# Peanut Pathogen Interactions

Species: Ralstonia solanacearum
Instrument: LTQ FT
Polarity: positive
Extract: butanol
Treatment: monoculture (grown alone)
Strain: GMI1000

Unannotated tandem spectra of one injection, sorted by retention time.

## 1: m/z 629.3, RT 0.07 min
305.3 [0.09] 349.3 [0.11] 509.2 [0.08] 513.2 [0.16] 514.2 [0.09] 527.3 [0.07] 528.3 [0.14] 529.3 [0.13] 540.3 [0.08] 546.2 [0.10] 554.2 [0.09] 555.3 [0.09] 556.3 [0.09] 557.3 [0.09] 560.9 [0.08] 566.3 [0.07] 568.2 [0.07] 570.2 [0.10] 582.3 [0.15] 583.1 [0.14] 584.3 [0.27] 585.3 [0.15] 592.3 [0.23] 593.4 [0.09] 600.4 [0.13] 601.3 [0.09] 610.2 [1.00] 611.2 [0.75]

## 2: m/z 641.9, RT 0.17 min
243.1 [0.08] 271.2 [0.10] 287.1 [0.14] 288.1 [0.09] 375.2 [0.36] 376.2 [0.21] 377.3 [0.17] 391.2 [0.08] 392.2 [0.08] 393.2 [0.11] 420.2 [0.07] 421.2 [0.09] 513.3 [0.09] 514.2 [0.31] 515.3 [0.45] 553.2 [0.21] 554.3 [0.48] 555.3 [1.00] 556.3 [0.12] 569.3 [0.10] 572.7 [0.07] 583.3 [0.41] 584.3 [0.07] 595.4 [0.12] 597.3 [0.14] 605.5 [0.16] 623.3 [0.28] 624.4 [0.11]

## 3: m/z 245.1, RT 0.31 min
120.0 [0.13] 122.8 [0.04] 157.0 [0.03] 161.2 [0.13] 166.0 [0.03] 185.3 [0.03] 199.0 [0.22] 203.4 [0.03] 207.4 [0.05] 217.1 [1.00] 226.2 [0.32] 227.0 [0.15]

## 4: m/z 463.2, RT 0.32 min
171.0 [0.03] 181.0 [0.05] 186.0 [0.02] 199.1 [0.11] 215.1 [0.07] 241.0 [0.94] 243.1 [0.04] 245.0 [1.00] 329.2 [0.02] 337.2 [0.94] 349.2 [0.02] 376.5 [0.02] 377.3 [0.17] 391.2 [0.02] 417.1 [0.04] 418.4 [0.02] 419.3 [0.03] 444.2 [0.03] 445.1 [0.09] 446.0 [0.03]

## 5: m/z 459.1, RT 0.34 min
177.0 [0.14] 221.1 [0.06] 287.1 [0.12] 309.0 [0.12] 353.2 [0.06] 359.3 [0.08] 371.3 [0.09] 383.2 [0.12] 384.3 [0.06] 385.2 [0.11] 386.1 [0.15] 390.9 [0.22] 399.2 [0.06] 401.1 [0.08] 412.3 [0.10] 413.1 [0.29] 414.2 [0.09] 415.2 [0.23] 417.3 [0.14] 420.3 [0.07] 427.1 [0.07] 431.2 [0.09] 440.4 [0.46] 441.2 [1.00] 442.1 [0.09] 449.2 [0.07] 450.0 [0.10] 458.8 [0.10]

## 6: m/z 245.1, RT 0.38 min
85.0 [0.12] 110.8 [0.06] 119.1 [0.10] 126.2 [0.06] 141.2 [0.11] 157.2 [0.09] 169.0 [0.09] 171.1 [0.14] 177.1 [0.06] 183.8 [0.10] 189.2 [0.05] 196.4 [0.12] 199.2 [0.10] 217.1 [1.00] 226.2 [0.75] 227.2 [0.48] 227.9 [0.05]

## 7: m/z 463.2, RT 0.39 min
181.0 [0.03] 186.0 [0.02] 199.0 [0.13] 215.0 [0.10] 241.0 [0.51] 243.1 [0.05] 245.0 [0.57] 329.1 [0.03] 337.1 [1.00] 349.2 [0.02] 375.3 [0.02] 376.5 [0.02] 377.2 [0.17] 391.2 [0.03] 395.0 [0.03] 416.5 [0.02] 417.2 [0.04] 418.2 [0.03] 419.2 [0.05] 431.2 [0.02] 444.4 [0.07] 445.2 [0.12] 446.1 [0.02]

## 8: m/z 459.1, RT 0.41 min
275.1 [0.06] 287.2 [0.17] 309.1 [0.07] 331.3 [0.09] 357.1 [0.07] 359.1 [0.07] 370.2 [0.08] 371.1 [0.12] 385.1 [0.09] 386.2 [0.14] 387.2 [0.07] 390.8 [0.22] 398.2 [0.07] 399.2 [0.07] 401.2 [0.08] 412.4 [0.19] 413.2 [0.24] 414.2 [0.09] 415.2 [0.21] 417.3 [0.20] 420.2 [0.20] 427.3 [0.09] 431.1 [0.11] 440.2 [0.51] 441.1 [1.00] 449.2 [0.06] 449.9 [0.09] 458.9 [0.11]

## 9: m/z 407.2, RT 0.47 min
210.2 [0.05] 264.2 [0.05] 275.1 [0.07] 287.1 [0.12] 293.3 [0.07] 294.2 [0.07] 305.2 [0.06] 319.2 [0.13] 327.1 [0.06] 331.1 [0.09] 333.2 [0.12] 339.0 [0.14] 345.2 [0.06] 347.1 [0.08] 348.5 [0.12] 349.2 [1.00] 351.1 [0.05] 360.4 [0.06] 361.1 [0.19] 362.2 [0.06] 363.2 [0.28] 371.3 [0.09] 374.4 [0.08] 375.3 [0.12] 377.2 [0.06] 379.1 [0.13] 388.2 [0.32] 389.1 [0.54]

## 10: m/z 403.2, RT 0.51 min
128.0 [0.14] 133.0 [0.11] 176.8 [0.08] 234.2 [0.10] 261.2 [0.13] 267.1 [0.10] 270.2 [0.12] 283.2 [0.14] 287.1 [0.20] 288.1 [0.17] 289.2 [0.08] 314.9 [0.07] 317.0 [0.07] 331.3 [0.14] 335.0 [0.23] 343.3 [0.10] 345.3 [0.28] 356.9 [0.78] 359.1 [0.26] 367.1 [0.11] 371.2 [0.15] 373.1 [0.07] 375.0 [0.24] 384.2 [0.84] 385.1 [1.00] 386.2 [0.12] 387.0 [0.25] 388.1 [0.18]

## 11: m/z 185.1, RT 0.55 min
69.9 [0.05] 72.7 [0.07] 85.9 [0.04] 97.0 [0.04] 111.0 [0.02] 112.0 [0.47] 114.0 [0.07] 123.0 [0.97] 124.0 [0.07] 125.2 [0.04] 128.9 [0.07] 139.0 [0.09] 140.9 [0.06] 149.3 [0.19] 152.9 [0.04] 157.1 [0.13] 167.0 [0.84] 168.0 [1.00] 170.2 [0.12] 175.6 [0.08]

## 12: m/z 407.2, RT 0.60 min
210.1 [0.05] 250.3 [0.05] 287.1 [0.12] 293.2 [0.05] 294.2 [0.08] 305.2 [0.07] 318.4 [0.06] 319.2 [0.11] 331.2 [0.09] 332.3 [0.05] 333.2 [0.09] 339.0 [0.12] 347.2 [0.07] 349.1 [1.00] 360.3 [0.05] 361.0 [0.19] 362.4 [0.05] 363.2 [0.23] 371.2 [0.11] 374.4 [0.05] 375.2 [0.08] 376.3 [0.05] 379.0 [0.07] 388.4 [0.33] 389.2 [0.45] 390.2 [0.06] 397.8 [0.06] 407.0 [0.06]

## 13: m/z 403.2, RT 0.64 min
128.1 [0.11] 133.0 [0.10] 234.1 [0.10] 261.2 [0.10] 267.1 [0.09] 270.2 [0.11] 283.2 [0.09] 287.1 [0.14] 288.1 [0.16] 315.1 [0.07] 329.1 [0.13] 331.2 [0.09] 334.9 [0.24] 343.2 [0.14] 344.5 [0.06] 345.2 [0.26] 356.9 [0.75] 358.4 [0.10] 359.2 [0.21] 367.0 [0.12] 371.2 [0.18] 374.4 [0.10] 375.1 [0.13] 384.2 [0.63] 385.1 [1.00] 386.2 [0.13] 386.9 [0.20] 388.1 [0.12]

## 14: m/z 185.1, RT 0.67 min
57.9 [0.10] 69.9 [0.06] 83.0 [0.05] 112.0 [1.00] 123.0 [0.75] 130.9 [0.04] 137.5 [0.04] 138.8 [0.06] 140.3 [0.04] 142.0 [0.04] 149.1 [0.19] 155.0 [0.08] 157.0 [0.34] 167.0 [0.93] 168.1 [0.97] 185.0 [0.04]

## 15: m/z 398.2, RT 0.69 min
150.0 [0.04] 192.1 [0.05] 194.2 [0.06] 210.1 [0.32] 241.4 [0.05] 251.0 [0.04] 282.0 [0.18] 283.0 [0.06] 285.3 [0.05] 297.3 [0.04] 308.0 [0.04] 313.2 [0.14] 314.3 [0.06] 315.2 [0.75] 340.2 [0.04] 352.2 [0.09] 354.3 [0.04] 355.4 [0.04] 362.3 [0.06] 366.4 [0.04] 367.9 [0.08] 371.1 [0.08] 379.4 [0.06] 380.3 [0.25] 382.2 [0.76] 383.2 [1.00] 384.3 [0.04] 389.2 [0.07]

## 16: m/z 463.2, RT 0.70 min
199.0 [0.16] 215.0 [0.11] 241.0 [0.03] 243.1 [0.06] 245.1 [0.04] 305.0 [0.03] 329.1 [0.04] 331.1 [0.04] 333.2 [0.04] 337.1 [1.00] 338.1 [0.17] 349.2 [0.08] 375.2 [0.08] 376.2 [0.04] 377.2 [0.19] 378.2 [0.06] 389.1 [0.03] 391.2 [0.05] 395.1 [0.04] 405.2 [0.03] 417.1 [0.08] 418.1 [0.03] 419.2 [0.16] 420.1 [0.04] 431.2 [0.07] 445.2 [0.20] 446.1 [0.10] 463.2 [0.07]

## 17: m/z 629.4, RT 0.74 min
261.2 [0.09] 331.1 [0.21] 375.2 [0.13] 441.2 [0.11] 457.2 [0.09] 459.3 [0.17] 507.2 [0.15] 508.3 [0.11] 540.3 [0.14] 541.4 [0.24] 560.9 [0.18] 570.3 [0.16] 571.3 [0.10] 582.6 [0.14] 583.3 [0.09] 584.2 [0.23] 585.3 [0.18] 591.2 [0.48] 592.3 [0.49] 593.3 [0.23] 596.2 [0.09] 600.5 [0.09] 601.4 [0.08] 606.6 [0.14] 610.3 [0.55] 611.2 [1.00] 619.3 [0.09] 620.3 [0.09]

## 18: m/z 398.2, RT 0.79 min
165.1 [0.05] 188.1 [0.04] 194.1 [0.08] 210.1 [0.22] 236.1 [0.07] 252.2 [0.04] 262.6 [0.06] 271.1 [0.06] 282.1 [0.10] 283.1 [0.04] 297.0 [0.06] 306.4 [0.10] 308.2 [0.05] 313.2 [0.26] 315.2 [0.70] 324.1 [0.05] 327.3 [0.07] 340.3 [0.20] 352.0 [0.23] 356.5 [0.05] 362.3 [0.10] 366.2 [0.05] 367.2 [0.05] 370.6 [0.05] 379.9 [0.38] 380.6 [0.12] 382.1 [0.90] 383.2 [1.00]

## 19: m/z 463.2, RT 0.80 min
199.0 [0.16] 215.2 [0.09] 241.0 [0.14] 243.1 [0.06] 245.0 [0.12] 305.2 [0.03] 329.0 [0.05] 333.2 [0.06] 337.2 [1.00] 338.2 [0.17] 349.2 [0.09] 375.2 [0.08] 376.2 [0.05] 377.2 [0.21] 378.2 [0.07] 389.2 [0.04] 391.1 [0.05] 395.1 [0.05] 405.3 [0.03] 417.1 [0.08] 418.1 [0.04] 419.2 [0.19] 420.2 [0.06] 431.2 [0.06] 432.4 [0.03] 445.2 [0.25] 446.1 [0.12] 463.2 [0.08]

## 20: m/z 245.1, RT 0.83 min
84.8 [0.07] 88.0 [0.19] 99.0 [0.05] 106.1 [0.08] 109.8 [0.04] 120.0 [0.04] 121.0 [0.05] 145.2 [0.08] 157.1 [0.04] 161.2 [0.07] 172.0 [0.05] 174.1 [0.10] 175.1 [0.11] 187.1 [0.05] 199.8 [0.06] 201.1 [0.10] 201.9 [0.04] 203.1 [0.09] 204.1 [0.15] 208.1 [0.04] 209.1 [0.05] 217.1 [0.29] 218.1 [0.65] 227.1 [0.73] 228.2 [1.00] 229.3 [0.16] 230.3 [0.05] 236.7 [0.11]

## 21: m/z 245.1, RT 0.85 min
88.0 [0.07] 106.1 [0.04] 121.1 [0.09] 123.1 [0.04] 133.2 [0.10] 144.9 [0.07] 152.1 [0.08] 161.0 [0.04] 174.2 [0.05] 175.0 [0.11] 177.0 [0.06] 184.6 [0.05] 187.1 [0.04] 188.0 [0.06] 190.0 [0.07] 198.3 [0.08] 200.3 [0.11] 202.0 [0.51] 209.3 [0.08] 211.3 [0.05] 214.1 [0.13] 216.0 [0.04] 216.9 [0.06] 218.0 [0.36] 227.1 [0.95] 228.0 [1.00] 229.0 [0.25] 237.4 [0.12]

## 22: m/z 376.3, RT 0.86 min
209.1 [0.23] 210.1 [0.03] 219.1 [0.03] 275.1 [0.06] 292.4 [0.14] 293.2 [0.87] 302.1 [1.00] 358.2 [0.36]

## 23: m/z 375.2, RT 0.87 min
140.0 [0.12] 189.0 [0.12] 217.3 [0.11] 236.2 [0.12] 245.2 [0.12] 249.1 [0.20] 273.1 [0.12] 275.1 [0.16] 287.2 [0.20] 290.2 [0.16] 291.1 [0.35] 300.1 [0.13] 301.1 [0.11] 303.0 [0.13] 307.0 [0.26] 313.2 [0.11] 314.2 [0.14] 318.2 [0.61] 319.2 [0.22] 329.1 [0.29] 331.3 [0.67] 345.2 [0.11] 347.0 [0.30] 356.3 [0.23] 357.0 [1.00] 358.1 [0.15] 359.2 [0.75] 360.2 [0.19]

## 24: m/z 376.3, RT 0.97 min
209.1 [0.25] 210.1 [0.04] 219.2 [0.03] 275.1 [0.06] 292.4 [0.15] 293.2 [0.89] 302.1 [1.00] 358.2 [0.36]

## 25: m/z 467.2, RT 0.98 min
245.1 [0.96] 261.2 [0.06] 303.2 [0.07] 305.2 [0.29] 317.2 [0.07] 333.2 [0.07] 337.2 [0.05] 367.2 [0.05] 393.2 [0.11] 394.3 [0.05] 395.2 [0.06] 399.1 [0.14] 400.1 [0.07] 405.2 [0.05] 407.1 [0.08] 411.2 [0.05] 421.1 [0.19] 422.0 [0.07] 423.2 [0.13] 424.1 [0.05] 431.2 [0.06] 435.3 [0.38] 436.2 [0.08] 437.2 [0.14] 440.1 [0.05] 449.2 [1.00] 450.2 [0.38] 459.1 [0.09]

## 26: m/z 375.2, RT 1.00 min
189.1 [0.12] 236.2 [0.16] 249.1 [0.32] 261.1 [0.13] 274.1 [0.13] 275.2 [0.17] 287.1 [0.18] 290.2 [0.20] 291.3 [0.34] 300.2 [0.28] 301.2 [0.11] 306.9 [0.27] 313.4 [0.13] 314.3 [0.22] 317.0 [0.14] 318.2 [0.83] 319.2 [0.22] 329.1 [0.20] 330.5 [0.25] 331.1 [0.87] 345.1 [0.14] 346.3 [0.11] 347.0 [0.20] 356.3 [0.46] 357.1 [1.00] 358.1 [0.21] 359.2 [0.73] 360.2 [0.12]

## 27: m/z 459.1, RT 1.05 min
132.9 [0.21] 177.0 [0.49] 221.0 [0.28] 239.1 [0.13] 265.0 [0.35] 287.1 [0.45] 305.2 [0.15] 309.2 [0.38] 327.2 [0.15] 331.2 [0.21] 353.0 [0.27] 359.1 [0.25] 371.2 [0.54] 383.2 [0.27] 385.2 [0.19] 386.2 [0.63] 392.0 [0.17] 413.3 [0.31] 414.2 [0.51] 415.1 [0.68] 416.2 [0.30] 417.2 [0.30] 427.3 [0.15] 431.2 [0.13] 441.2 [1.00] 442.1 [0.77] 443.1 [0.16] 459.3 [0.16]

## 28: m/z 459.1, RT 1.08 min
133.0 [0.18] 177.1 [0.43] 221.0 [0.24] 239.1 [0.19] 261.1 [0.18] 265.1 [0.33] 283.2 [0.17] 287.1 [0.67] 305.0 [0.21] 309.2 [0.42] 320.2 [0.19] 331.2 [0.21] 353.1 [0.24] 359.1 [0.33] 371.2 [0.49] 385.2 [0.19] 386.2 [0.79] 391.1 [0.17] 413.2 [0.31] 414.2 [0.67] 415.2 [0.72] 416.2 [0.23] 417.3 [0.30] 427.2 [0.17] 431.3 [0.19] 441.1 [1.00] 442.2 [0.88] 459.2 [0.20]

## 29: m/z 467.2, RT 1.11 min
245.1 [1.00] 261.2 [0.04] 303.1 [0.06] 305.1 [0.23] 317.0 [0.05] 337.0 [0.05] 347.2 [0.05] 379.2 [0.05] 381.1 [0.04] 393.1 [0.11] 395.1 [0.06] 399.2 [0.17] 407.1 [0.06] 409.3 [0.04] 411.2 [0.04] 421.2 [0.15] 422.0 [0.07] 423.2 [0.17] 431.3 [0.06] 435.3 [0.36] 436.3 [0.07] 437.3 [0.11] 439.1 [0.04] 445.3 [0.06] 449.2 [0.92] 450.1 [0.38] 458.2 [0.04] 459.1 [0.09]

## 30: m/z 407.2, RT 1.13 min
236.2 [0.13] 266.2 [0.10] 268.2 [0.22] 293.2 [0.13] 295.3 [0.09] 305.2 [0.12] 322.8 [0.10] 332.2 [0.10] 333.4 [0.16] 334.2 [0.58] 340.1 [0.13] 347.1 [0.08] 349.1 [0.49] 350.2 [0.66] 352.2 [0.08] 361.3 [0.15] 362.1 [0.22] 363.2 [0.13] 364.1 [0.33] 365.0 [0.09] 372.2 [0.10] 375.2 [0.23] 376.1 [0.22] 380.1 [0.15] 389.2 [0.51] 390.1 [1.00] 391.3 [0.08] 399.2 [0.09]

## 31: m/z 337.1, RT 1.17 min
123.0 [0.11] 165.0 [0.07] 180.1 [0.10] 194.1 [0.26] 198.0 [0.14] 206.0 [0.56] 207.0 [0.08] 208.1 [0.13] 209.2 [0.07] 220.1 [0.38] 221.0 [0.08] 224.0 [0.11] 249.2 [0.08] 263.1 [0.11] 264.1 [0.25] 266.1 [0.15] 275.1 [0.08] 277.1 [0.08] 279.0 [0.08] 281.1 [0.10] 291.2 [0.16] 293.2 [0.15] 301.0 [0.13] 304.0 [0.11] 305.1 [0.14] 318.2 [0.60] 319.2 [1.00] 320.1 [0.13]

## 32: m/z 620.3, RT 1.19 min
375.2 [0.16] 377.9 [0.13] 393.2 [0.14] 419.2 [1.00] 420.2 [0.17] 432.0 [0.19] 433.1 [0.22] 459.2 [0.30] 463.2 [0.31] 477.2 [0.14] 499.3 [0.20] 503.3 [0.13] 531.3 [0.17] 533.3 [0.14] 545.3 [0.14] 547.3 [0.26] 561.3 [0.13] 563.4 [0.20] 573.7 [0.32] 575.2 [0.32] 576.3 [0.20] 577.4 [0.21] 587.3 [0.32] 588.3 [0.18] 591.3 [0.14] 601.2 [0.40] 602.1 [0.41] 603.2 [0.20]

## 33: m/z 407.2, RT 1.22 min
123.1 [0.14] 210.1 [0.09] 268.2 [0.22] 281.1 [0.16] 293.2 [0.09] 295.2 [0.13] 305.2 [0.11] 331.0 [0.13] 332.1 [0.16] 333.2 [0.25] 334.3 [0.67] 340.0 [0.21] 346.4 [0.11] 347.4 [0.13] 349.1 [1.00] 350.2 [0.88] 351.1 [0.13] 351.9 [0.10] 361.1 [0.19] 362.1 [0.20] 363.3 [0.31] 364.3 [0.38] 372.1 [0.10] 375.2 [0.47] 379.6 [0.09] 389.2 [0.59] 390.0 [0.92] 391.0 [0.13]

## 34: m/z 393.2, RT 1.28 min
123.2 [0.02] 154.7 [0.02] 217.1 [0.02] 236.2 [0.02] 243.0 [0.03] 254.2 [0.03] 261.1 [0.05] 281.2 [0.19] 287.1 [0.03] 293.3 [0.03] 305.2 [0.08] 308.3 [0.04] 309.2 [0.04] 319.2 [0.05] 320.2 [0.10] 325.1 [0.03] 331.1 [0.07] 332.7 [0.02] 336.8 [0.03] 347.1 [0.11] 349.2 [0.55] 357.0 [0.05] 361.2 [0.07] 364.3 [0.02] 374.5 [0.15] 375.2 [1.00] 376.3 [0.51] 384.8 [0.02]

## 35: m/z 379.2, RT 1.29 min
209.1 [0.10] 210.1 [0.20] 211.2 [0.15] 212.2 [0.02] 217.2 [0.02] 219.2 [0.03] 220.1 [0.03] 221.1 [0.03] 276.1 [0.03] 277.2 [0.05] 293.2 [0.15] 294.2 [0.60] 295.2 [0.94] 296.2 [0.03] 302.1 [0.12] 303.2 [0.41] 304.1 [1.00] 305.2 [0.05] 310.9 [0.03] 332.2 [0.03] 333.1 [0.04] 346.2 [0.03] 347.2 [0.17] 349.2 [0.03] 350.8 [0.05] 358.2 [0.04] 360.2 [0.60] 361.1 [0.20]

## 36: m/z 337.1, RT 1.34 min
123.0 [0.14] 179.9 [0.08] 194.1 [0.34] 195.0 [0.08] 197.9 [0.09] 206.1 [0.60] 207.1 [0.11] 208.1 [0.20] 220.1 [0.35] 221.1 [0.10] 224.1 [0.09] 249.0 [0.11] 251.1 [0.10] 264.2 [0.25] 266.0 [0.11] 277.0 [0.11] 279.1 [0.08] 280.5 [0.13] 290.3 [0.08] 291.2 [0.32] 292.3 [0.12] 293.2 [0.11] 304.2 [0.10] 305.1 [0.14] 309.1 [0.11] 318.3 [0.76] 319.2 [1.00] 320.2 [0.14]

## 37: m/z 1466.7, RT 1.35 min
1021.6 [0.12] 1270.7 [0.13] 1290.7 [0.09] 1368.8 [0.12] 1374.9 [0.23] 1393.3 [0.08] 1394.1 [0.21] 1397.0 [0.08] 1408.9 [0.08] 1410.3 [0.12] 1415.0 [0.20] 1420.6 [0.10] 1429.4 [0.12] 1430.8 [0.08] 1431.4 [0.30] 1432.2 [0.25] 1433.7 [0.17] 1434.4 [0.29] 1435.5 [0.09] 1436.4 [0.44] 1443.1 [1.00] 1443.9 [0.08] 1445.2 [0.28] 1447.1 [0.64] 1447.9 [0.10] 1448.9 [0.08] 1453.8 [0.10] 1457.1 [0.09]

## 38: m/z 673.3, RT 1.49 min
375.2 [0.79] 376.3 [0.13] 393.3 [0.10] 419.1 [0.53] 485.3 [0.15] 501.3 [0.16] 503.3 [0.47] 509.2 [0.13] 510.2 [0.25] 531.2 [0.10] 584.3 [0.39] 585.3 [0.47] 604.8 [0.22] 614.3 [0.22] 627.2 [0.24] 628.3 [0.38] 629.3 [0.35] 635.3 [0.55] 636.3 [1.00] 637.3 [0.20] 640.5 [0.10] 641.6 [0.11] 644.4 [0.17] 645.4 [0.10] 654.4 [0.81] 655.4 [0.48] 656.2 [0.19] 663.1 [0.26]

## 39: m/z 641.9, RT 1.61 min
375.2 [0.46] 393.3 [0.18] 515.2 [0.14] 525.3 [0.14] 553.2 [0.43] 554.4 [0.21] 555.4 [0.67] 556.3 [0.16] 567.2 [0.21] 569.3 [0.27] 572.8 [0.40] 581.4 [0.20] 582.6 [0.14] 583.3 [0.84] 584.3 [0.26] 585.3 [0.16] 595.2 [0.78] 596.8 [0.38] 597.4 [0.58] 598.4 [0.14] 605.3 [0.73] 606.3 [0.22] 609.4 [0.17] 611.4 [0.18] 613.4 [0.16] 622.7 [0.19] 623.3 [1.00] 624.4 [0.45]

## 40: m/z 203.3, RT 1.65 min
68.9 [0.18] 98.9 [0.10] 106.9 [0.34] 116.9 [0.75] 118.9 [0.07] 128.7 [0.17] 133.0 [0.13] 135.0 [0.21] 141.0 [0.12] 142.9 [0.16] 144.9 [0.26] 146.9 [0.78] 157.0 [0.90] 158.3 [0.06] 158.9 [1.00] 160.9 [0.72] 164.9 [0.18] 171.0 [0.09] 173.0 [0.11] 174.9 [0.94] 176.8 [0.09] 179.1 [0.10] 185.1 [0.59] 186.0 [0.11] 187.2 [0.08] 188.1 [0.17] 189.3 [0.07] 203.6 [0.08]

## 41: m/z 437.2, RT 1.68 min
219.0 [0.18] 243.0 [0.06] 259.2 [0.03] 300.8 [0.04] 303.2 [1.00] 304.2 [0.07] 319.2 [0.03] 331.2 [0.04] 337.0 [0.04] 347.0 [0.03] 349.2 [0.08] 350.3 [0.05] 363.2 [0.15] 368.9 [0.07] 375.2 [0.05] 376.2 [0.11] 377.1 [0.10] 390.5 [0.03] 391.3 [0.09] 392.4 [0.05] 393.2 [0.44] 394.2 [0.05] 405.3 [0.07] 407.2 [0.09] 418.2 [0.60] 419.2 [0.73] 420.0 [0.03] 427.8 [0.04]

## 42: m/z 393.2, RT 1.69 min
237.0 [0.03] 254.3 [0.03] 255.0 [0.03] 261.1 [0.03] 280.2 [0.03] 281.2 [0.11] 302.9 [0.03] 305.0 [0.07] 308.4 [0.02] 319.2 [0.05] 320.2 [0.06] 321.2 [0.03] 325.0 [0.07] 331.3 [0.05] 333.1 [0.02] 347.1 [0.06] 349.1 [0.58] 349.9 [0.03] 357.2 [0.03] 361.2 [0.04] 365.0 [0.03] 374.5 [0.17] 375.2 [1.00] 376.3 [0.36]

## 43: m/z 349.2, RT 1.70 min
140.1 [0.06] 158.9 [0.05] 193.1 [0.03] 207.1 [0.04] 227.2 [0.06] 233.0 [0.10] 240.1 [0.06] 247.1 [0.07] 249.2 [0.05] 256.4 [0.04] 261.0 [0.09] 262.1 [0.04] 272.9 [0.23] 275.1 [0.03] 276.1 [0.05] 280.9 [0.06] 287.0 [0.04] 289.0 [0.04] 291.1 [0.04] 293.1 [0.27] 302.5 [0.09] 303.2 [0.12] 305.1 [0.48] 317.1 [0.06] 321.2 [0.04] 330.4 [0.27] 331.2 [1.00] 332.3 [0.04]

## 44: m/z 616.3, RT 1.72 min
331.2 [0.20] 349.2 [0.17] 375.2 [0.34] 393.1 [0.17] 415.3 [0.33] 419.2 [0.15] 427.1 [0.15] 437.3 [0.17] 457.3 [0.14] 459.2 [0.27] 527.2 [0.17] 543.3 [0.16] 547.9 [0.16] 548.8 [0.16] 557.1 [0.14] 569.4 [0.27] 571.3 [0.48] 572.3 [0.20] 573.3 [0.13] 579.3 [0.13] 584.5 [0.12] 586.4 [0.14] 587.3 [0.18] 597.3 [1.00] 598.2 [0.36] 599.2 [0.32] 600.7 [0.14] 606.4 [0.18]

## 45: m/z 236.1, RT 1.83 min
90.0 [0.11] 90.9 [0.15] 122.8 [0.12] 124.0 [0.20] 157.8 [0.15] 161.0 [0.17] 164.0 [0.08] 172.7 [0.08] 178.1 [0.13] 179.3 [0.16] 180.0 [0.26] 192.0 [0.78] 194.0 [0.13] 198.2 [0.10] 199.0 [0.28] 200.2 [0.09] 202.1 [0.12] 204.8 [0.12] 207.1 [0.37] 208.1 [1.00] 211.1 [0.45] 211.8 [0.12] 217.0 [0.24] 218.1 [0.49] 221.3 [0.29] 225.9 [0.11] 227.4 [0.30] 232.2 [0.08]

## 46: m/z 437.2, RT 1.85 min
148.9 [0.04] 219.0 [0.29] 243.1 [0.05] 261.2 [0.04] 287.2 [0.04] 303.1 [1.00] 304.1 [0.08] 305.2 [0.04] 322.2 [0.04] 331.3 [0.06] 337.2 [0.09] 349.2 [0.09] 350.2 [0.05] 363.2 [0.14] 368.9 [0.10] 375.3 [0.06] 376.2 [0.17] 377.2 [0.09] 391.2 [0.10] 392.6 [0.10] 393.2 [0.70] 394.2 [0.06] 404.3 [0.04] 405.2 [0.05] 407.3 [0.12] 418.2 [0.62] 419.2 [1.00] 428.2 [0.04]

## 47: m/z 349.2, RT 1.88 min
123.0 [0.04] 140.1 [0.09] 207.0 [0.05] 210.2 [0.05] 227.0 [0.05] 233.0 [0.07] 243.1 [0.04] 247.1 [0.07] 249.1 [0.05] 261.1 [0.08] 272.9 [0.15] 276.2 [0.05] 287.2 [0.06] 289.1 [0.06] 291.3 [0.05] 292.2 [0.07] 293.1 [0.21] 302.6 [0.05] 303.3 [0.11] 305.1 [0.69] 307.1 [0.04] 317.2 [0.07] 319.3 [0.04] 321.2 [0.06] 330.3 [0.19] 331.2 [1.00] 332.2 [0.07] 340.5 [0.05]

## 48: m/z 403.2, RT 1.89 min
140.0 [0.12] 264.2 [0.41] 287.2 [0.22] 288.2 [0.10] 303.2 [0.11] 330.2 [0.17] 331.1 [0.14] 332.2 [0.16] 335.9 [0.29] 337.1 [0.19] 343.2 [0.14] 346.2 [0.12] 357.2 [0.17] 358.0 [0.15] 359.1 [0.19] 360.0 [0.20] 361.1 [0.11] 371.1 [0.15] 372.4 [0.11] 375.2 [0.23] 376.0 [0.16] 376.9 [0.26] 381.8 [0.16] 385.3 [0.50] 386.2 [1.00] 387.0 [0.30] 387.9 [0.20] 394.9 [0.12]

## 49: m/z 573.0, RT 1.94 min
233.1 [0.18] 331.2 [0.25] 371.2 [0.10] 375.3 [0.13] 381.0 [0.18] 403.4 [0.18] 413.1 [0.10] 415.2 [0.13] 445.2 [0.11] 451.1 [0.34] 459.3 [0.13] 474.2 [0.13] 485.2 [0.10] 503.9 [0.10] 504.9 [0.30] 515.3 [0.11] 526.2 [0.15] 527.0 [0.25] 528.2 [0.18] 529.2 [0.19] 536.2 [0.13] 540.3 [0.12] 541.2 [0.11] 544.2 [0.10] 545.1 [0.12] 554.2 [1.00] 555.2 [0.68] 563.5 [0.10]

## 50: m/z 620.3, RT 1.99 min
375.2 [0.15] 378.1 [0.13] 393.2 [0.13] 419.2 [1.00] 420.2 [0.13] 432.0 [0.13] 433.2 [0.18] 437.2 [0.16] 459.2 [0.32] 463.2 [0.32] 477.2 [0.16] 499.4 [0.14] 503.3 [0.12] 531.4 [0.14] 545.2 [0.12] 547.3 [0.23] 561.3 [0.12] 563.3 [0.18] 573.3 [0.17] 575.3 [0.26] 576.2 [0.13] 577.3 [0.19] 587.3 [0.29] 588.4 [0.11] 591.4 [0.11] 601.3 [0.35] 602.2 [0.31] 603.2 [0.13]

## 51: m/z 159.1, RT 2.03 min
56.9 [0.18] 60.9 [0.04] 90.8 [0.08] 98.9 [1.00] 102.9 [0.11] 116.9 [0.43]
